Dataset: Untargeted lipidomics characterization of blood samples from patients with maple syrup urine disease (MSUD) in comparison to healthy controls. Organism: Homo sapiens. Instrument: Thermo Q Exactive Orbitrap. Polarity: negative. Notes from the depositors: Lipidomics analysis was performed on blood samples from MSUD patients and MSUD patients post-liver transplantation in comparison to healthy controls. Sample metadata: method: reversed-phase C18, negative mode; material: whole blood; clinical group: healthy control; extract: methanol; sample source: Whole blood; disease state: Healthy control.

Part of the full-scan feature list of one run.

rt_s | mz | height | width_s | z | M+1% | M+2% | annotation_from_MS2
180 | 871.5341 | 3.7e5 | 3 | 1 | 63 | - |
180 | 645.4500 | 3.3e5 | 3 | 1 | 33 | - |
180 | 885.6695 | 3.2e5 | 4 | 1 | 46 | - |
180 | 847.5349 | 2.8e5 | 2 | 1 | 46 | - |
181 | 782.5341 | 5.3e5 | 9 | 1 | 45 | 19 |
181 | 736.5174 | 4.4e5 | 3 | 1 | 39 | - |
181 | 439.3792 | 3.5e5 | 4 | 1 | 31 | - |
181 | 892.6010 | 3.2e5 | 3 | - | - | - |
182 | 695.4658 | 2.9e6 | 3 | 1 | 42 | - | PA 36:4, C39H69O8P [M-H]-
182 | 519.3477 | 5.5e5 | 4 | 1 | 44 | 7 |
182 | 887.6838 | 4.0e5 | 4 | 1 | 53 | - |
182 | 834.5291 | 3.9e7 | 3 | 1 | 58 | - | C46H78NO10P [M-H]-
182 | 759.5658 | 1.4e7 | 3 | 1 | 43 | - |
182 | 564.3440 | 1.3e7 | 3 | 1 | 36 | 7 |
182 | 671.4659 | 8.3e6 | 3 | 1 | 41 | 10 | PA 34:2, C37H69O8P [M-H]-
182 | 760.5153 | 2.2e6 | 3 | 1 | 42 | - |
182 | 845.5068 | 1.0e6 | 3 | - | - | - |
182 | 721.4798 | 8.4e5 | 4 | 1 | 47 | - |
182 | 909.5491 | 7.1e5 | 3 | 1 | 53 | - |
182 | 856.5115 | 6.1e5 | 3 | - | - | - | C46H76NNaO10P-
182 | 1285.7639 | 4.1e5 | 3 | 1 | 81 | - |
182 | 346.1772 | 4.1e5 | 3 | - | - | - |
182 | 1225.7421 | 3.7e5 | 2 | 1 | 83 | - |
184 | 885.5498 | 3.0e7 | 3 | 1 | 52 | - |
184 | 861.5499 | 7.0e6 | 3 | 1 | 47 | - | PI 36:2, C45H83O13P [M-H]-
184 | 1483.0015 | 2.9e5 | 3 | - | - | - |
184 | 810.5292 | 1.5e8 | 4 | 1 | 50 | 19 |
184 | 786.5292 | 1.0e7 | 4 | 1 | 45 | - | PS 36:2, C42H78NO10P [M-H]-
184 | 697.4813 | 2.3e6 | 4 | 1 | 46 | - |
184 | 832.5115 | 1.4e6 | 4 | 1 | 47 | - |
184 | 911.5648 | 9.1e5 | 4 | 1 | 50 | - |
184 | 297.1529 | 6.1e5 | 18 | - | - | - |
184 | 1499.0802 | 5.6e5 | 2 | - | - | - |
184 | 910.4560 | 3.6e5 | 4 | 1 | 64 | 26 |
184 | 926.4700 | 3.6e5 | 4 | 1 | 80 | - |
184 | 202.6342 | 2.9e5 | 4 | - | - | - |
185 | 747.5660 | 9.0e6 | 3 | 1 | 45 | 11 |
185 | 824.5446 | 2.5e6 | 5 | 1 | 45 | - | C45H79NO10P-
185 | 339.3266 | 1.6e6 | 3 | 1 | 18 | - |
185 | 773.5344 | 5.5e5 | 4 | - | - | - | PG 36:2, C42H79O10P [M-H]-
